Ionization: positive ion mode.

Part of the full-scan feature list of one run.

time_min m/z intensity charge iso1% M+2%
10.98 130.003 1.5e1 - - -
10.98 577.259 5.0e1 - - -
10.98 348.139 2.2e1 - - -
11.00 128.953 2.8e1 - - -
11.00 157.997 2.1e1 - - -
11.01 241.883 1.4e1 - - -
11.02 115.963 2.1e1 - - -
11.05 141.959 5.7e1 - - -
11.05 348.127 2.3e1 - - -
11.05 430.875 2.1e1 - - -
11.06 355.282 2.3e1 - - -
11.06 506.248 2.3e1 - - -
11.07 259.202 2.1e1 - - -
11.07 367.143 1.3e1 - - -
11.08 701.356 2.6e1 - - -
11.08 101.071 1.6e1 - - -
11.09 561.172 2.1e1 - - -
11.09 184.985 2.6e1 - - -
11.11 139.987 3.6e1 - - -
11.12 696.407 2.2e1 - - -
11.12 528.231 1.3e1 - - -
11.13 140.998 1.5e1 - - -
11.15 527.233 4.1e1 - - -
11.15 469.223 4.0e1 - - -
11.15 983.534 2.4e1 - - -
11.15 335.243 2.0e1 - - -
11.16 701.367 2.3e1 - - -
11.16 115.965 2.3e1 - - -
11.17 577.197 1.4e1 - - -
11.18 494.319 2.3e1 - - -
11.18 559.157 2.0e1 - - -
11.19 141.963 3.9e1 - - -
11.19 984.528 1.5e1 - - -
11.19 130.002 1.5e1 - - -
11.20 982.515 4.1e1 - - -
11.20 558.161 3.2e1 - - -
11.20 130.964 2.4e1 - - -
11.21 158.963 5.1e1 - - -
11.21 338.268 2.1e1 - - -
11.22 287.629 2.5e1 - - -
11.23 997.601 2.2e1 - - -
11.23 548.285 1.9e1 - - -
11.23 603.244 1.6e1 - - -
11.24 113.963 4.6e1 - - -
11.26 143.960 2.1e1 - - -
11.26 278.618 1.7e1 - - -
11.27 240.096 2.9e1 - - -
11.27 601.250 2.8e1 - - -
11.27 287.623 2.1e1 - - -
11.30 354.270 5.7e1 - - -
11.30 412.200 4.4e1 - - -
11.30 619.243 3.4e1 - - -
11.30 112.514 1.7e1 - - -
11.31 542.307 3.5e1 - - -
11.32 560.363 6.7e1 - - -
11.32 412.206 4.5e1 - - -
11.32 553.257 1.7e1 - - -
11.32 335.169 1.6e1 - - -
11.32 602.252 1.4e1 - - -
11.32 1151.502 1.4e1 - - -
11.33 538.306 3.3e1 - - -
11.33 619.230 2.6e1 - - -
11.33 243.208 1.7e1 - - -
11.34 261.220 5.9e1 - - -
11.34 452.238 5.8e1 - - -
11.34 186.955 3.3e1 - - -
11.34 636.197 2.8e1 - - -
11.34 287.628 1.8e1 - - -
11.34 113.014 1.7e1 - - -
11.34 184.073 1.4e1 - - -
11.35 632.184 5.1e1 - - -
11.35 696.402 2.1e1 - - -
11.36 355.278 3.2e1 1 23 -
11.36 110.019 2.7e1 - - -
11.36 533.339 1.6e1 - - -
11.36 154.986 1.3e1 - - -
11.37 635.185 7.0e1 - - -
11.37 597.290 1.6e1 - - -
11.37 596.294 5.3e1 - - -
11.37 498.306 3.5e1 - - -
11.38 561.255 6.1e1 - - -
11.38 184.983 2.4e1 - - -
11.38 182.973 1.7e1 - - -
11.39 263.234 2.0e1 - - -
11.39 569.224 1.6e1 - - -
11.40 546.344 5.4e1 - - -
11.40 143.962 2.2e1 - - -
11.42 354.273 5.7e1 - - -
11.42 532.344 4.6e1 - - -
11.42 141.961 3.9e1 - - -
11.42 128.950 2.4e1 - - -
11.42 568.221 2.3e1 - - -
11.42 993.594 2.1e1 - - -
11.42 158.961 5.6e1 - - -
11.42 334.246 2.6e1 - - -
11.42 500.270 2.1e1 - - -
11.42 410.188 1.6e1 - - -
11.43 546.353 5.4e1 - - -
11.43 992.575 3.4e1 - - -
11.43 982.527 3.3e1 - - -
